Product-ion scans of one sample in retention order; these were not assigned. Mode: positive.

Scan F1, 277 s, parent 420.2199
**Big peaks (over 50%)** 111.0443 155.0702 156.0736 173.0808 174.0842
**Mid-size peaks (15 to 50%)** 157.0752 175.0857 217.1069 218.1103 219.1121

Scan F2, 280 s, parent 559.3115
**Big peaks (over 50%)** 167.0814
**Mid-size peaks (15 to 50%)** 123.0918 149.0709 359.1347
**Small peaks (up to 15%)** 83.0861 168.0849 315.1448 360.1377 441.2130

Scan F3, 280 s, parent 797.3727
**Big peaks (over 50%)** 155.0703
**Mid-size peaks (15 to 50%)** 111.0443 173.0809 193.0972 217.1070 259.1076
**Small peaks (up to 15%)** 156.0736 231.1127 303.1338 797.3690

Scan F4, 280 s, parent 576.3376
**Big peaks (over 50%)** 167.0815
**Mid-size peaks (15 to 50%)** 123.0919 149.0710 359.1348 441.2132
**Small peaks (up to 15%)** 83.0861 103.0758 168.0850 360.1381 442.2159

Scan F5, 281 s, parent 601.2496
**Big peaks (over 50%)** 155.0703 193.0972 219.0764
**Mid-size peaks (15 to 50%)** 111.0443 149.0709 173.0810 217.1070 261.1333 321.1444 435.1761

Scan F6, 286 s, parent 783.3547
**Big peaks (over 50%)** 155.0702 173.0809
**Mid-size peaks (15 to 50%)** 111.0443 129.0547 149.0709 193.0971 217.1070 259.1075 365.1705 401.1805

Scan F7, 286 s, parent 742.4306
**Big peaks (over 50%)** 155.0702 173.0808
**Mid-size peaks (15 to 50%)** 89.0602 101.0601 111.0443 217.1068 259.1073
**Small peaks (up to 15%)** 133.0876 261.1333 433.2067

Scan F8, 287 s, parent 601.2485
**Big peaks (over 50%)** 155.0702 193.0971 219.0763
**Mid-size peaks (15 to 50%)** 111.0443 149.0710 173.0809 175.0863 217.1070 259.1074 261.1332

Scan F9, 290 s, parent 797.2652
**Big peaks (over 50%)** 251.0800 361.1167
**Mid-size peaks (15 to 50%)** 273.0643 362.1200 471.1538
**Small peaks (up to 15%)** 155.0702 163.0276 252.0833 317.0904 472.1575

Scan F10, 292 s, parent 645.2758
**Big peaks (over 50%)** 344.1301
**Mid-size peaks (15 to 50%)** 155.0702
**Small peaks (up to 15%)** 251.0799 273.0641 322.1170 345.1324

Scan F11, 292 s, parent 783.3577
**Big peaks (over 50%)** 155.0701 173.0807
**Mid-size peaks (15 to 50%)** 111.0443 129.0545 149.0708 185.0806 217.1068 259.1073 401.1803 617.2798

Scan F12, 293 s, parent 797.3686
**Big peaks (over 50%)** 155.0702 259.1075
**Mid-size peaks (15 to 50%)** 111.0443 173.0808 193.0971 217.1069 231.1126 303.1336
**Small peaks (up to 15%)** 213.1020 260.1107

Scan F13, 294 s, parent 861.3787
**Big peaks (over 50%)** 155.0701
**Mid-size peaks (15 to 50%)** 111.0443 149.0709 173.0808 193.0970 217.1069 219.0762 259.1075 365.1703 433.2063

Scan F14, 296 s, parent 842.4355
**Big peaks (over 50%)** 155.0702
**Mid-size peaks (15 to 50%)** 111.0443 173.0808 217.1069
**Small peaks (up to 15%)** 83.0497 89.0602 137.0597 156.0736 261.1330 433.2065

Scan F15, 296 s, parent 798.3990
**Big peaks (over 50%)** 155.0702
**Mid-size peaks (15 to 50%)** 111.0443 173.0808 217.1069 259.1075
**Small peaks (up to 15%)** 83.0497 156.0736 261.1336 433.2063 781.3840

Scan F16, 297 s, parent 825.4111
**Big peaks (over 50%)** 155.0702
**Mid-size peaks (15 to 50%)** 111.0443 173.0808 217.1069
**Small peaks (up to 15%)** 83.0497 89.0602 156.0736 261.1330 389.1805 433.2066

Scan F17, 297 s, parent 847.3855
**Big peaks (over 50%)** 200.2372 847.3926
**Small peaks (up to 15%)** 201.2406

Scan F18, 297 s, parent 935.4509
**Big peaks (over 50%)** 935.4451
**Small peaks (up to 15%)** 111.0457 155.0703 156.0756 173.0833 217.1100 503.2564

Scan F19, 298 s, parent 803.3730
**Big peaks (over 50%)** 803.3662
**Small peaks (up to 15%)** 89.0609 111.0456 155.0703 173.0833 200.2371 217.1070 219.0798 458.1584

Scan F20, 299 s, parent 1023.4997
**Big peaks (over 50%)** 1023.4974
**Small peaks (up to 15%)** 111.0444 155.0701 156.0739 173.0833 352.1164 374.1295 375.1313 376.1316 377.0891

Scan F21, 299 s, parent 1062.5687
**Big peaks (over 50%)** 155.0701
**Mid-size peaks (15 to 50%)** 89.0602 111.0443 173.0808 217.1068
**Small peaks (up to 15%)** 133.0859 137.0596 156.0735 199.0963 261.1330

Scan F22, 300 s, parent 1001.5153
**Big peaks (over 50%)** 155.0701
**Mid-size peaks (15 to 50%)** 89.0602 111.0443 173.0807 217.1068
**Small peaks (up to 15%)** 83.0497 133.0859 137.0596 156.0735 261.1329

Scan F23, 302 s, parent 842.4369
**Big peaks (over 50%)** 155.0702
**Mid-size peaks (15 to 50%)** 111.0443 173.0808 217.1069
**Small peaks (up to 15%)** 89.0602 156.0736 261.1331 389.1804 433.2063 825.4110

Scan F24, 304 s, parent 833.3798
**Big peaks (over 50%)** 155.0701
**Mid-size peaks (15 to 50%)** 111.0443 129.0546 173.0807 217.1068 833.3773
**Small peaks (up to 15%)** 83.0497 229.1067 389.1800 433.2065

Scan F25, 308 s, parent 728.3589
**Big peaks (over 50%)** 155.0702 401.1805
**Mid-size peaks (15 to 50%)** 83.0861 111.0443 129.0547 173.0807 217.1069 219.0762 402.1836 567.2545

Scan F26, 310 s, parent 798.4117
**Big peaks (over 50%)** 155.0702
**Mid-size peaks (15 to 50%)** 173.0808 217.1069
**Small peaks (up to 15%)** 111.0443 156.0736 261.1332 389.1807 433.2065 649.3071 693.3314

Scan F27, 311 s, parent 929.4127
**Big peaks (over 50%)** 155.0702
**Mid-size peaks (15 to 50%)** 111.0443 173.0808 217.1069 219.0762 433.2065
**Small peaks (up to 15%)** 156.0736 261.1330 281.1128 389.1803

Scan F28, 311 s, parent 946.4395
**Big peaks (over 50%)** 155.0702
**Mid-size peaks (15 to 50%)** 111.0443 173.0809 217.1069 219.0763 433.2067
**Small peaks (up to 15%)** 156.0736 261.1331 281.1129 649.3063

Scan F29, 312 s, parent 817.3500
**Big peaks (over 50%)** 155.0702 219.0763
**Mid-size peaks (15 to 50%)** 111.0443 149.0709 173.0809 193.0971 217.1070 259.1075 365.1704
**Small peaks (up to 15%)** 389.1803

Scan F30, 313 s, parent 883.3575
**Big peaks (over 50%)** 883.3578
**Mid-size peaks (15 to 50%)** 155.0703 173.0809 217.1070 219.0764
**Small peaks (up to 15%)** 111.0444 261.1334 389.1803 433.2065 709.3158

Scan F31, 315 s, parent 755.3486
**Big peaks (over 50%)** 755.3453
**Mid-size peaks (15 to 50%)** 155.0702
**Small peaks (up to 15%)** 89.0603 111.0443 149.0730 156.0738 173.0808 217.1068 261.1334 433.2055

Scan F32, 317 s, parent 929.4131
**Big peaks (over 50%)** 155.0702
**Mid-size peaks (15 to 50%)** 111.0444 173.0808 217.1069 219.0763
**Small peaks (up to 15%)** 129.0548 156.0737 261.1328 389.1802 433.2067

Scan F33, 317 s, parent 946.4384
**Big peaks (over 50%)** 155.0702
**Mid-size peaks (15 to 50%)** 111.0443 149.0710 173.0809 215.1178 217.1068 219.0764 233.1284 259.1079 433.2059

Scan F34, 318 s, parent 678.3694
**Big peaks (over 50%)** 155.0702 173.0808 633.3113
**Mid-size peaks (15 to 50%)** 111.0443 217.1070 678.3693
**Small peaks (up to 15%)** 129.0547 389.1803 433.2077 634.3144

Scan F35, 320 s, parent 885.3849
**Big peaks (over 50%)** 155.0702
**Mid-size peaks (15 to 50%)** 111.0443 173.0809 217.1070 219.0763
**Small peaks (up to 15%)** 83.0497 156.0736 261.1332 389.1803 433.2066

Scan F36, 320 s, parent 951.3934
**Big peaks (over 50%)** 951.3937
**Small peaks (up to 15%)** 111.0457 149.0729 155.0703 217.1069 219.0797 318.2998 486.1833 907.4066 908.4109

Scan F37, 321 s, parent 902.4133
**Big peaks (over 50%)** 155.0702
**Mid-size peaks (15 to 50%)** 111.0443 173.0808 217.1069 219.0762
**Small peaks (up to 15%)** 156.0736 261.1329 389.1802 433.2065 435.1746

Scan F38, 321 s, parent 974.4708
**Big peaks (over 50%)** 155.0702
**Mid-size peaks (15 to 50%)** 111.0443 173.0809 217.1070 219.0763 433.2065
**Small peaks (up to 15%)** 156.0737 261.1330 281.1130 649.3059

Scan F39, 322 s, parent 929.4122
**Big peaks (over 50%)** 155.0702
**Mid-size peaks (15 to 50%)** 111.0443 173.0809 217.1070 219.0763 433.2067
**Small peaks (up to 15%)** 156.0736 261.1331 281.1129 325.1393

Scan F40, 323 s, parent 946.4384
**Big peaks (over 50%)** 155.0702 219.0762
**Mid-size peaks (15 to 50%)** 111.0443 173.0808 217.1069 433.2065
**Small peaks (up to 15%)** 156.0736 261.1330 281.1128 649.3054

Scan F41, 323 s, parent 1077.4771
**Big peaks (over 50%)** 155.0701
**Mid-size peaks (15 to 50%)** 111.0443 149.0709 173.0808 193.0970 217.1068 219.0762 259.1074 365.1702
**Small peaks (up to 15%)** 433.2063

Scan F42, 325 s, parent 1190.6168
**Big peaks (over 50%)** 155.0701
**Mid-size peaks (15 to 50%)** 111.0443 173.0808 217.1069
**Small peaks (up to 15%)** 83.0497 89.0602 137.0596 156.0735 261.1329 433.2065

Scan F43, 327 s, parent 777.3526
**Big peaks (over 50%)** 155.0701 173.0807
**Mid-size peaks (15 to 50%)** 111.0443 217.1068
**Small peaks (up to 15%)** 83.0496 127.0754 129.0546 156.0735 345.1539 389.1800

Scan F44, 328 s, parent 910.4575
**Big peaks (over 50%)** 155.0702
**Mid-size peaks (15 to 50%)** 111.0443 173.0808 217.1069
**Small peaks (up to 15%)** 83.0497 127.0755 156.0736 389.1803 433.2067 865.4050

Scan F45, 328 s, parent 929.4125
**Big peaks (over 50%)** 155.0702
**Mid-size peaks (15 to 50%)** 111.0443 173.0808 217.1069 219.0763
**Small peaks (up to 15%)** 83.0497 156.0736 261.1330 281.1129 433.2066

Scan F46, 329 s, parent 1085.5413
**Big peaks (over 50%)** 155.0702
**Mid-size peaks (15 to 50%)** 111.0443 173.0808 217.1069
**Small peaks (up to 15%)** 83.0497 89.0602 156.0736 261.1331 389.1803 433.2065

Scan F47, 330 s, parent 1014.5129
**Big peaks (over 50%)** 155.0702
**Mid-size peaks (15 to 50%)** 111.0443 173.0809 217.1070
**Small peaks (up to 15%)** 83.0497 89.0602 156.0736 261.1332 389.1799 433.2069

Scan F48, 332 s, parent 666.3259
**Big peaks (over 50%)** 155.0702
**Mid-size peaks (15 to 50%)** 111.0443 173.0807 217.1069 649.3060
**Small peaks (up to 15%)** 83.0497 129.0546 156.0735 433.2065 650.3094

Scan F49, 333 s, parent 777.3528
**Big peaks (over 50%)** 155.0702 173.0808
**Mid-size peaks (15 to 50%)** 111.0443 217.1069 389.1803
**Small peaks (up to 15%)** 83.0497 129.0547 156.0736 345.1541 777.3526

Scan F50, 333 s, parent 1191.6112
**Big peaks (over 50%)** 155.0702
**Mid-size peaks (15 to 50%)** 123.0806 173.0808 217.1069
**Small peaks (up to 15%)** 83.0497 111.0443 149.0710 156.0736 271.1438 865.4055

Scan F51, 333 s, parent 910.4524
**Big peaks (over 50%)** 155.0703
**Mid-size peaks (15 to 50%)** 111.0443 173.0809 217.1070
**Small peaks (up to 15%)** 83.0497 127.0755 156.0736 389.1805 433.2068 865.4060

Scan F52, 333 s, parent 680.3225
**Big peaks (over 50%)** 155.0702
**Mid-size peaks (15 to 50%)** 111.0443 173.0809 217.1069
**Small peaks (up to 15%)** 83.0497 101.0601 156.0736 261.1331 389.1803 433.2063

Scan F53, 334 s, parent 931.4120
**Big peaks (over 50%)** 931.4139
**Mid-size peaks (15 to 50%)** 155.0703
**Small peaks (up to 15%)** 89.0611 111.0444 156.0740 173.0809 217.1069 218.1137 219.0765 261.1371

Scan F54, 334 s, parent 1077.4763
**Big peaks (over 50%)** 155.0702
**Mid-size peaks (15 to 50%)** 111.0443 149.0709 173.0808 193.0971 217.1069 219.0763 259.1075 365.1703
**Small peaks (up to 15%)** 433.2066

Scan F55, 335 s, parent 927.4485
**Big peaks (over 50%)** 155.0702
**Mid-size peaks (15 to 50%)** 111.0443 173.0808 217.1069
**Small peaks (up to 15%)** 83.0497 129.0547 156.0736 261.1331 389.1804 433.2067

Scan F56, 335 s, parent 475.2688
**Big peaks (over 50%)** 123.0918
**Mid-size peaks (15 to 50%)** 123.0809
**Small peaks (up to 15%)** 108.0685 124.0952 149.0709 155.0702 271.1438

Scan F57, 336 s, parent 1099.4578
**Big peaks (over 50%)** 155.0703 1099.4574
**Mid-size peaks (15 to 50%)** 173.0809 217.1071 219.0764
**Small peaks (up to 15%)** 83.0505 111.0444 261.1328 389.1798 433.2068

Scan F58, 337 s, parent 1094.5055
**Big peaks (over 50%)** 155.0702
**Mid-size peaks (15 to 50%)** 111.0443 149.0709 173.0808 193.0971 217.1069 219.0763 259.1075 365.1703
**Small peaks (up to 15%)** 433.2062

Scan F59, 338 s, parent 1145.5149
**Big peaks (over 50%)** 155.0702
**Mid-size peaks (15 to 50%)** 111.0443 173.0809 217.1070 219.0763
**Small peaks (up to 15%)** 83.0497 156.0736 261.1331 389.1803 433.2065

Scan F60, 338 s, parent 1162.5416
**Big peaks (over 50%)** 155.0702
**Mid-size peaks (15 to 50%)** 111.0443 173.0809 217.1070 219.0763
**Small peaks (up to 15%)** 83.0497 156.0735 261.1331 433.2067 649.3065

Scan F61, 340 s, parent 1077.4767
**Big peaks (over 50%)** 155.0702
**Mid-size peaks (15 to 50%)** 111.0443 149.0710 173.0809 193.0972 217.1070 219.0763 259.1076 365.1704
**Small peaks (up to 15%)** 433.2061

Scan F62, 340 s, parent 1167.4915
**Big peaks (over 50%)** 1167.4941
**Mid-size peaks (15 to 50%)** 155.0702
**Small peaks (up to 15%)** 111.0453 151.0357 156.0753 173.0835 217.1088 219.0785 251.0815 950.6797

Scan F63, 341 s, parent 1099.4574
**Big peaks (over 50%)** 155.0702 1099.4581
**Mid-size peaks (15 to 50%)** 173.0811 217.1069 219.0797
**Small peaks (up to 15%)** 111.0443 193.0997 261.1369 389.1870 433.2146

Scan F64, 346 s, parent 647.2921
**Big peaks (over 50%)** 155.0702
**Mid-size peaks (15 to 50%)** 111.0443 173.0808 217.1069
**Small peaks (up to 15%)** 83.0497 127.0755 129.0547 156.0735 389.1806

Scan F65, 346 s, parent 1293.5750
**Big peaks (over 50%)** 155.0702
**Mid-size peaks (15 to 50%)** 111.0443 149.0709 173.0809 193.0972 217.1069 219.0764 259.1075
**Small peaks (up to 15%)** 213.1020 365.1705

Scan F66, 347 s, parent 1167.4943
**Big peaks (over 50%)** 1167.4934
**Small peaks (up to 15%)** 111.0457 155.0702 156.0740 173.0811 217.1073 219.0795 220.0813 593.2478 594.2417

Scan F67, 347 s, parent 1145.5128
**Big peaks (over 50%)** 155.0701
**Mid-size peaks (15 to 50%)** 111.0443 173.0808 217.1068 219.0762
**Small peaks (up to 15%)** 83.0497 156.0735 261.1329 325.1388 433.2064

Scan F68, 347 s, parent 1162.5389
**Big peaks (over 50%)** 155.0702
**Mid-size peaks (15 to 50%)** 111.0443 173.0808 217.1069 219.0762 433.2066
**Small peaks (up to 15%)** 83.0497 156.0735 261.1330 649.3060

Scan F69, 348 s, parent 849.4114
**Big peaks (over 50%)** 155.0702
**Mid-size peaks (15 to 50%)** 111.0443 173.0808 217.1069
**Small peaks (up to 15%)** 83.0497 129.0547 156.0735 389.1801 433.2065 849.4105

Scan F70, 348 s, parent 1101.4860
**Big peaks (over 50%)** 155.0701
**Mid-size peaks (15 to 50%)** 111.0443 173.0808 217.1069 219.0762
**Small peaks (up to 15%)** 83.0497 156.0735 261.1329 389.1803 433.2064

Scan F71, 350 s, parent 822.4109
**Big peaks (over 50%)** 155.0702
**Mid-size peaks (15 to 50%)** 111.0443 173.0808 217.1069
**Small peaks (up to 15%)** 83.0497 129.0546 156.0735 389.1802 805.3843 806.3876

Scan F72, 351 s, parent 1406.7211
**Big peaks (over 50%)** 155.0702
**Mid-size peaks (15 to 50%)** 111.0443 173.0808 217.1069
**Small peaks (up to 15%)** 83.0497 89.0602 129.0547 137.0596 156.0736 261.1330

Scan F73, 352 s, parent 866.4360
**Big peaks (over 50%)** 155.0702
**Mid-size peaks (15 to 50%)** 111.0443 173.0808 217.1069
**Small peaks (up to 15%)** 83.0497 156.0736 389.1801 433.2067 849.4109 850.4141

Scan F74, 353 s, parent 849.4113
**Big peaks (over 50%)** 155.0702
**Mid-size peaks (15 to 50%)** 111.0443 173.0808 217.1069
**Small peaks (up to 15%)** 83.0497 101.0601 129.0547 156.0736 389.1803 849.4114

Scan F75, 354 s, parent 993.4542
**Big peaks (over 50%)** 155.0702
**Mid-size peaks (15 to 50%)** 111.0443 173.0808 217.1069
**Small peaks (up to 15%)** 83.0497 127.0755 129.0547 156.0735 389.1802

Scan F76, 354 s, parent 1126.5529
**Big peaks (over 50%)** 155.0702
**Mid-size peaks (15 to 50%)** 111.0443 173.0808 217.1069
**Small peaks (up to 15%)** 83.0497 127.0755 129.0547 156.0736 389.1804 433.2068

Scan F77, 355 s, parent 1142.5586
**Big peaks (over 50%)** 155.0702
**Mid-size peaks (15 to 50%)** 111.0443 173.0808 217.1070
**Small peaks (up to 15%)** 83.0497 127.0755 129.0547 156.0736 389.1805 433.2068

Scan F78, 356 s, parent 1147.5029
**Big peaks (over 50%)** 155.0702 1147.5134
**Mid-size peaks (15 to 50%)** 173.0807 217.1105
**Small peaks (up to 15%)** 83.0504 89.0611 111.0444 129.0560 156.0735 219.0795

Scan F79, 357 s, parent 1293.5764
**Big peaks (over 50%)** 155.0702
**Mid-size peaks (15 to 50%)** 111.0443 149.0709 173.0809 193.0971 217.1069 219.0763 259.1075
**Small peaks (up to 15%)** 83.0497 365.1704

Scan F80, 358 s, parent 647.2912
**Big peaks (over 50%)** 155.0701
**Mid-size peaks (15 to 50%)** 111.0443 173.0808 217.1068
**Small peaks (up to 15%)** 83.0497 103.0757 127.0754 129.0547 149.0709 156.0735

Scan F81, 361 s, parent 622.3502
**Big peaks (over 50%)** 103.0757
**Mid-size peaks (15 to 50%)** 147.1015 155.0702 173.0808 195.0503 217.1069
**Small peaks (up to 15%)** 89.0602 111.0443 225.0427 605.2809

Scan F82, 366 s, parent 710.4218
**Big peaks (over 50%)** 103.0757 397.2118
**Mid-size peaks (15 to 50%)** 89.0602 133.0859 147.1015 155.0701 173.0807 219.0762 341.2166 398.2151

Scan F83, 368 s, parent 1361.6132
**Big peaks (over 50%)** 155.0702
**Mid-size peaks (15 to 50%)** 111.0443 173.0808 217.1069 219.0763
**Small peaks (up to 15%)** 83.0497 156.0735 261.1331 325.1393 433.2064

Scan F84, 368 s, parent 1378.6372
**Big peaks (over 50%)** 155.0702
**Mid-size peaks (15 to 50%)** 111.0443 173.0808 217.1069 219.0762
**Small peaks (up to 15%)** 83.0497 129.0547 156.0736 261.1329 433.2066

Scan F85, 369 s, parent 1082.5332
**Big peaks (over 50%)** 155.0701
**Mid-size peaks (15 to 50%)** 111.0443 173.0808 217.1068
**Small peaks (up to 15%)** 83.0497 127.0754 129.0547 156.0735 389.1801

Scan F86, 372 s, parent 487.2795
**Big peaks (over 50%)** 123.0806 193.0608
**Mid-size peaks (15 to 50%)** 315.1336 411.2276
**Small peaks (up to 15%)** 124.0839 175.0502 194.0642 297.1231 316.1366 412.2305

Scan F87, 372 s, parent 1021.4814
**Big peaks (over 50%)** 155.0702
**Mid-size peaks (15 to 50%)** 111.0443 173.0808 217.1070
**Small peaks (up to 15%)** 83.0497 101.0601 129.0547 156.0736 389.1805 433.2065

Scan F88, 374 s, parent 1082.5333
**Big peaks (over 50%)** 155.0701
**Mid-size peaks (15 to 50%)** 111.0443 173.0807 217.1069
**Small peaks (up to 15%)** 83.0497 127.0754 129.0547 156.0735 389.1803 433.2064

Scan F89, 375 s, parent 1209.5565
**Big peaks (over 50%)** 155.0702
**Mid-size peaks (15 to 50%)** 111.0443 173.0808 217.1069
**Small peaks (up to 15%)** 83.0497 127.0755 129.0548 156.0736 389.1803

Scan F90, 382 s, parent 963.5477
**Big peaks (over 50%)** 393.1781 493.2670
**Mid-size peaks (15 to 50%)** 494.2702
**Small peaks (up to 15%)** 155.0701 349.1883 394.1812

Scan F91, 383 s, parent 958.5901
**Big peaks (over 50%)** 123.0805 193.0607 315.1335 371.1962 453.2744
**Mid-size peaks (15 to 50%)** 83.0861 155.0702 316.1365 454.2778
**Small peaks (up to 15%)** 372.1995

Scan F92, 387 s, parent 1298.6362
**Big peaks (over 50%)** 155.0702
**Mid-size peaks (15 to 50%)** 111.0443 173.0808 217.1069
**Small peaks (up to 15%)** 83.0497 127.0754 129.0547 156.0735 389.1802

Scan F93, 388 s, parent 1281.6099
**Big peaks (over 50%)** 155.0702
**Mid-size peaks (15 to 50%)** 111.0443 173.0808 217.1069
**Small peaks (up to 15%)** 83.0497 127.0754 129.0547 156.0736 389.1803 433.2067

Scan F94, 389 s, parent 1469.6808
**Big peaks (over 50%)** 155.0701
**Mid-size peaks (15 to 50%)** 111.0443 173.0808 217.1069
**Small peaks (up to 15%)** 83.0497 127.0754 129.0547 156.0735 389.1802

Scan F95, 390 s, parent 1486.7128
**Big peaks (over 50%)** 155.0702
**Mid-size peaks (15 to 50%)** 111.0444 173.0809 217.1070
**Small peaks (up to 15%)** 83.0497 127.0755 129.0548 156.0736 389.1805

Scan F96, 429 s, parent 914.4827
**Big peaks (over 50%)** 103.0757 155.0702 297.0457
**Mid-size peaks (15 to 50%)** 147.1015 217.1069 283.0301 285.0092 298.0464
**Small peaks (up to 15%)** 111.0443 173.0808

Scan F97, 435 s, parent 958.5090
**Big peaks (over 50%)** 103.0757 155.0702 297.0458
**Mid-size peaks (15 to 50%)** 111.0443 147.1015 173.0808 217.1069 283.0303 285.0094 298.0463

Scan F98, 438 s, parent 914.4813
**Big peaks (over 50%)** 103.0757 297.0458
**Mid-size peaks (15 to 50%)** 147.1015 155.0702 283.0302 285.0094 298.0463
**Small peaks (up to 15%)** 89.0602 173.0808 299.0431

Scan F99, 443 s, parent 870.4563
**Big peaks (over 50%)** 103.0757 155.0702 297.0458
**Mid-size peaks (15 to 50%)** 111.0443 147.1015 173.0808 217.1069 283.0301 285.0094 298.0462

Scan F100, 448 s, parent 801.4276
**Big peaks (over 50%)** 801.4270
**Mid-size peaks (15 to 50%)** 103.0757
**Small peaks (up to 15%)** 95.0165 111.0457 133.0860 147.0471 147.1014 155.0702 173.0809 217.1069

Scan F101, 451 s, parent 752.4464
**Big peaks (over 50%)** 103.0757
**Mid-size peaks (15 to 50%)** 147.1015 239.0947
**Small peaks (up to 15%)** 89.0602 133.0860 147.0471 207.0865 221.0841 240.0954 752.4459

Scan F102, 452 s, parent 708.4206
**Big peaks (over 50%)** 103.0757
**Mid-size peaks (15 to 50%)** 147.1015 239.0947
**Small peaks (up to 15%)** 89.0602 104.0789 133.0859 147.0471 221.0839 240.0954 708.4195

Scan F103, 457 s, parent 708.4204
**Big peaks (over 50%)** 103.0757
**Mid-size peaks (15 to 50%)** 147.1015 239.0947
**Small peaks (up to 15%)** 89.0602 133.0859 147.0471 207.0866 221.0841 240.0953 708.4193

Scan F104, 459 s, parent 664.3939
**Big peaks (over 50%)** 103.0757
**Mid-size peaks (15 to 50%)** 147.1015 239.0947
**Small peaks (up to 15%)** 89.0602 104.0790 147.0471 207.0866 240.0952 251.1127 664.3936

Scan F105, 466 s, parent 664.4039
**Big peaks (over 50%)** 103.0757
**Mid-size peaks (15 to 50%)** 89.0602 147.1015 239.0948 299.0615 300.0621 301.0591
**Small peaks (up to 15%)** 133.0860 147.0472 155.0702

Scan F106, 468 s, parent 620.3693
**Big peaks (over 50%)** 103.0757
**Mid-size peaks (15 to 50%)** 89.0602 147.1015 239.0948 299.0615 300.0620 301.0592
**Small peaks (up to 15%)** 147.0471 221.0841 240.0956

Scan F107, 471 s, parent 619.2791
**Big peaks (over 50%)** 103.0757 299.0615
**Mid-size peaks (15 to 50%)** 147.1015 239.0948 300.0620
**Small peaks (up to 15%)** 89.0602 133.0860 281.0504 283.0293 301.0590

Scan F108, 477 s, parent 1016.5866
**Big peaks (over 50%)** 103.0758
**Mid-size peaks (15 to 50%)** 147.1015
**Small peaks (up to 15%)** 89.0603 104.0803 147.0472 155.0702 181.0711 207.0866 225.0428 311.0979

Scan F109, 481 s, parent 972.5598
**Big peaks (over 50%)** 103.0757
**Mid-size peaks (15 to 50%)** 147.1015
**Small peaks (up to 15%)** 89.0602 104.0802 147.0472 155.0701 181.0710 207.0869 225.0428 311.0977

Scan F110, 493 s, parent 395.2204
**Big peaks (over 50%)** 173.0107 174.9902 189.0056 331.1775 349.1881
**Mid-size peaks (15 to 50%)** 116.9734 158.9950 177.0080 203.0211 367.1985

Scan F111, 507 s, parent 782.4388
**Big peaks (over 50%)** 103.0757
**Mid-size peaks (15 to 50%)** 147.1015 225.0428
**Small peaks (up to 15%)** 89.0602 104.0790 147.0472 226.0431 227.0220 237.0788 782.4380

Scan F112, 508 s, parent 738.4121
**Big peaks (over 50%)** 103.0757
**Mid-size peaks (15 to 50%)** 147.1015 225.0428
**Small peaks (up to 15%)** 89.0602 91.0579 104.0790 147.0471 226.0432 227.0222 237.0789

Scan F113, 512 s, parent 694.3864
**Big peaks (over 50%)** 103.0757
**Mid-size peaks (15 to 50%)** 147.1015 225.0427
**Small peaks (up to 15%)** 89.0602 104.0790 147.0471 207.0866 226.0430 237.0790 255.0896

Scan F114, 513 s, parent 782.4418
**Big peaks (over 50%)** 103.0757
**Mid-size peaks (15 to 50%)** 147.1015 225.0427
**Small peaks (up to 15%)** 89.0602 91.0578 95.0163 104.0790 133.0859 147.0471 226.0429

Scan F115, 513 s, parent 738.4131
**Big peaks (over 50%)** 103.0757
**Mid-size peaks (15 to 50%)** 147.1015 225.0428
**Small peaks (up to 15%)** 89.0602 104.0790 147.0472 191.0733 226.0430 237.0789 738.4125

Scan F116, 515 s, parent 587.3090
**Big peaks (over 50%)** 103.0757
**Mid-size peaks (15 to 50%)** 147.1015 237.0832
**Small peaks (up to 15%)** 89.0602 91.0579 95.0174 147.0472 225.0427 249.0791 309.2783

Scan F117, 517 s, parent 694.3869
**Big peaks (over 50%)** 103.0757
**Mid-size peaks (15 to 50%)** 147.1015 225.0427
**Small peaks (up to 15%)** 89.0602 91.0579 104.0790 147.0471 207.0866 237.0789 694.3853

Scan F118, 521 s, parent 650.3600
**Big peaks (over 50%)** 103.0757
**Mid-size peaks (15 to 50%)** 147.1015 225.0427
**Small peaks (up to 15%)** 91.0579 104.0790 181.0709 207.0866 237.0790 255.0897 281.1050

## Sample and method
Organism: Homo sapiens
Instrument: Q Exactive
Preparation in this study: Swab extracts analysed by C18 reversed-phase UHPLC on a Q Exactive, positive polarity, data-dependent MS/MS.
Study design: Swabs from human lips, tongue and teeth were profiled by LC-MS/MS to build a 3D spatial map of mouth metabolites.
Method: C18 RP-UHPLC, Q Exactive, positive mode
Material: mouth swab
Study: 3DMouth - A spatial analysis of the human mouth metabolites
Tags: Human, Swab, Mouth, Teeth
